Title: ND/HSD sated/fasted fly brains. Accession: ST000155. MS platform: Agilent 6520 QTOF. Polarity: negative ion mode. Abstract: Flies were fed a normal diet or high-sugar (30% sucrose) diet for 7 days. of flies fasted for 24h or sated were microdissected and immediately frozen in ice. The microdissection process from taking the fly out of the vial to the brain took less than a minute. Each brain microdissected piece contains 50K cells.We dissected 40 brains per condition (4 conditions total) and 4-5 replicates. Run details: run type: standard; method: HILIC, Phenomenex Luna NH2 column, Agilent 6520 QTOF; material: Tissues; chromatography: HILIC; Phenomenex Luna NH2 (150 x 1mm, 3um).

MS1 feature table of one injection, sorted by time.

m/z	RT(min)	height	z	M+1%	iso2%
256.237	3.32	6.1e2	-	-	-
287.910	3.34	6.3e2	-	-	-
709.943	3.34	5.5e2	-	-	-
364.889	3.35	9.3e2	-	-	-
135.971	3.35	7.7e2	-	-	-
152.932	3.35	5.4e2	-	-	-
214.913	3.35	5.3e2	-	-	-
173.955	3.37	1.1e3	-	-	-
193.053	3.37	1.1e3	-	-	-
605.993	3.42	6.7e2	-	-	-
706.987	3.42	6.3e2	-	-	-
156.946	3.45	9.0e2	-	-	-
807.995	3.45	6.5e2	-	-	-
255.087	3.47	5.8e2	-	-	-
233.048	3.47	5.5e2	-	-	-
227.201	3.49	9.9e2	-	-	-
256.236	3.50	7.0e2	-	-	-
233.924	3.55	1.1e3	-	-	-
193.054	3.55	9.8e2	-	-	-
212.074	3.55	5.8e2	-	-	-
177.042	3.57	8.4e2	-	-	-
253.018	3.57	6.3e2	-	-	-
727.993	3.60	6.6e2	-	-	-
881.026	3.60	6.1e2	-	-	-
281.247	3.60	5.2e2	-	-	-
285.045	3.62	9.2e2	-	-	-
1042.043	3.62	7.8e2	-	-	-
94.981	3.62	5.1e2	-	-	-
388.815	3.64	6.9e2	-	-	-
234.922	3.65	9.2e2	-	-	-
61.989	3.65	5.0e2	-	-	-
258.922	3.69	8.7e2	-	-	-
706.996	3.69	7.1e2	-	-	-
192.902	3.74	1.1e3	-	-	-
256.234	3.74	7.2e2	-	-	-
386.819	3.74	5.9e2	-	-	-
194.903	3.74	5.1e2	-	-	-
272.067	3.75	5.4e2	-	-	-
271.083	3.77	6.2e2	-	-	-
1042.030	3.77	5.9e2	-	-	-
